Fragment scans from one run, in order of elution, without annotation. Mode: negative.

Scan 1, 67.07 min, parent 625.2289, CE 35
30-100%: 581.3555
0-10%: 606.4063	607.2825

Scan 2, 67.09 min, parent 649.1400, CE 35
30-100%: 606.3540
10-30%: 572.1690	603.4816	605.4104	632.1648	632.8018	640.9966
0-10%: 232.0657	415.1979	441.4473	447.9738	464.4651	466.3755	513.3355	551.4835	552.4420	555.0369	587.4193	600.9913	612.3992	631.3366	635.2851

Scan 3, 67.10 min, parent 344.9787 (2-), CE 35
30-100%: 281.0436
10-30%: 327.2928
0-10%: 301.0385	309.2135

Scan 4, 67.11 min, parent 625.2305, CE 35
30-100%: 581.3793
0-10%: 359.2908	606.3893

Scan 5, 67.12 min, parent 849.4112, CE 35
30-100%: 700.7206	721.4318	763.8393	803.7552	831.6274
10-30%: 285.3170	451.5221	597.1235	676.8668	735.3776	755.7095	766.0849	785.8080	786.7850	813.3963	814.4760	824.9700	832.3088
0-10%: 309.1740	494.3446	606.4478	765.3024

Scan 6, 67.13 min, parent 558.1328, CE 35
30-100%: 514.2696
10-30%: 513.5853
0-10%: 403.3180	448.9298	520.2177	522.0064	539.2405	540.5432

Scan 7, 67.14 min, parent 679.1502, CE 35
30-100%: 635.3008
0-10%: 660.5533

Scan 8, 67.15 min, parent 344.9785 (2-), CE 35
30-100%: 281.0176
10-30%: 327.2605
0-10%: 300.8026

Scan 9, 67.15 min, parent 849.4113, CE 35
30-100%: 539.4220	551.1951	594.4460	749.7682	803.0079	804.2548	806.3205	819.1558	832.2705
10-30%: 381.1760	632.4101	652.5417	674.6279	694.4256	757.9144	763.5551	764.9488	782.2780	807.2187
0-10%: 547.9694	704.9494

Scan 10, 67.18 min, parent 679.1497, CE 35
30-100%: 635.3095
0-10%: 660.5743

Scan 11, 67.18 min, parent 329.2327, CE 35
30-100%: 171.0516	201.1351	275.3116	293.3479	311.2830
10-30%: 211.2518	309.1393
0-10%: 155.0793	164.9651	169.1484	181.1160	185.1544	199.1536	213.1573	227.2575	285.2374

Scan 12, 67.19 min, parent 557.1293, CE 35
30-100%: 514.1639
0-10%: 350.4022	401.4480	469.9927	472.3302	478.4749	514.8930	522.5408	535.1434	540.1474

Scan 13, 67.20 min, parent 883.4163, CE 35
30-100%: 437.2315	458.5410	545.3456	585.3522	684.0180	729.7744	745.1677	767.2612	839.0549	849.4514	862.0145	866.3916	867.7267
10-30%: 351.7090	368.3582	371.0407	490.5452	583.4295	665.4631	719.8825	785.3417	821.0087

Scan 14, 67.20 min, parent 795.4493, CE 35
30-100%: 465.1104	565.4000	631.9352	730.9181	733.3287	735.4908	751.3738	777.5341
10-30%: 515.6552	575.3521	615.6288	619.2407	629.1779	655.0035	689.4481	709.2922	718.0649
0-10%: 430.3152	441.9452	451.2222	477.4946	672.5452

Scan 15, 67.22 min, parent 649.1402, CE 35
30-100%: 605.3388
0-10%: 587.5124	589.0789	603.0290	631.5853

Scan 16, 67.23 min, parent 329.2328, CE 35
30-100%: 171.0514	201.1116	275.2351	293.2706	311.3393
0-10%: 139.0796	155.0014	165.1122	193.1692	199.0793	211.1358	213.1767	231.2535	267.0714	285.2967	295.0884	309.1665

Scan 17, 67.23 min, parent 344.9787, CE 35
30-100%: 281.0529
0-10%: 299.1381	300.8587	309.2744	327.2495

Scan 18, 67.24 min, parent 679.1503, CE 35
30-100%: 635.3024
0-10%: 563.1367	575.4156	611.3533	661.4014

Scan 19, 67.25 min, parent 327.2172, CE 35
30-100%: 309.2620
10-30%: 171.0879	201.1972	213.2306	291.2011
0-10%: 157.1253	186.9503	197.1394	229.2473	249.3030	265.3112	311.1867

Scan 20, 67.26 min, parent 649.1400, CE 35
30-100%: 605.2680
0-10%: 438.6718	493.3266	630.5273

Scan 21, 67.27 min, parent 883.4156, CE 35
30-100%: 587.3391	787.9022	836.9958	839.4350	841.6165	847.4488	865.1983	866.3701
10-30%: 565.3577	589.5074	786.6985	807.3495	823.4807	838.5434	851.2328	868.6356
0-10%: 379.1870	419.4726	427.1685	606.4313	707.1360	825.5776

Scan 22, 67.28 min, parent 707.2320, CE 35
30-100%: 471.2442	539.1578	663.3428
10-30%: 495.1125	689.5340
0-10%: 210.2388	307.1074	308.1227	349.1979	375.1876	427.2277	453.2845	513.1234	543.3400	553.1802	585.4362	633.1771	635.2743	654.3737	661.1002	661.7622	671.3544

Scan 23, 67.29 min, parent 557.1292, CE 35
30-100%: 514.1989
0-10%: 349.2520	403.4265	472.3223	497.5927	513.5118	535.4426	536.5045	540.0584

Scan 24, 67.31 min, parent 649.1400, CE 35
30-100%: 605.2653
0-10%: 271.1040	282.0705	319.3301	435.1232	487.5519	561.9286	577.5190	586.9669	603.4780	627.7249	630.2682	631.2380	633.0978

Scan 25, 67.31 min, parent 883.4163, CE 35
30-100%: 551.1633	587.6039	603.2946	721.2605	809.7303	818.7374	821.3635	837.1999	838.4924	841.0784	847.1516	850.6387	860.8918	865.5952
10-30%: 505.0904	555.2728	625.3035	714.1463	780.1344	797.5704	825.6155	858.7249

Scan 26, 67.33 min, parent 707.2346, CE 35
30-100%: 471.2656	539.1070
10-30%: 307.2720	427.2234	495.3076	663.2806	689.6334
0-10%: 348.9422	361.9684	375.2961	411.4731	453.1656	513.2665	520.4277	580.8935	618.5963	619.2975	622.6865	645.6384	656.3281	684.6492	688.6354

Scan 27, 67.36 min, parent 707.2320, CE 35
30-100%: 471.2405	539.1469	663.3193
10-30%: 427.2582	495.2553
0-10%: 307.1660	308.1792	313.3788	331.2477	423.4266	453.1934	561.4060	583.5744	595.8804	617.6528	645.4786	650.3503	660.3556	662.3326	666.6932	670.8973	689.1478

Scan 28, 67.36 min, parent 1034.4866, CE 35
30-100%: 308.2133	1016.4397
10-30%: 306.3041	605.5818	905.4611	990.5132
0-10%: 704.0775	826.8342	954.2185	960.8115	965.8749	988.4155	998.5125

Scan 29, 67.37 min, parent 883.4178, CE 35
30-100%: 537.7193	565.7712	709.3940	757.5297	811.1046	816.9489	821.5948	837.0620	839.3154	860.6584	865.1616
10-30%: 276.7516	433.3742	545.3127	721.3384	778.2955	823.7877	838.4510	854.6996	855.8305
0-10%: 541.1163	729.4293

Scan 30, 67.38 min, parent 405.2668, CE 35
30-100%: 359.3063
10-30%: 341.3458	387.1173
0-10%: 309.1019	321.0056	369.3321

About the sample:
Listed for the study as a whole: Petroselinum crispum, blank sample
MS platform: LTQ-FT (Thermo Fisher Scientific)
This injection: tissue: shoot; cultivar: Paramount; organism: Petroselinum crispum; treatment: cultivation shelf grown, 34S labeled
Title: LC-MS analysis of parsley
Accession: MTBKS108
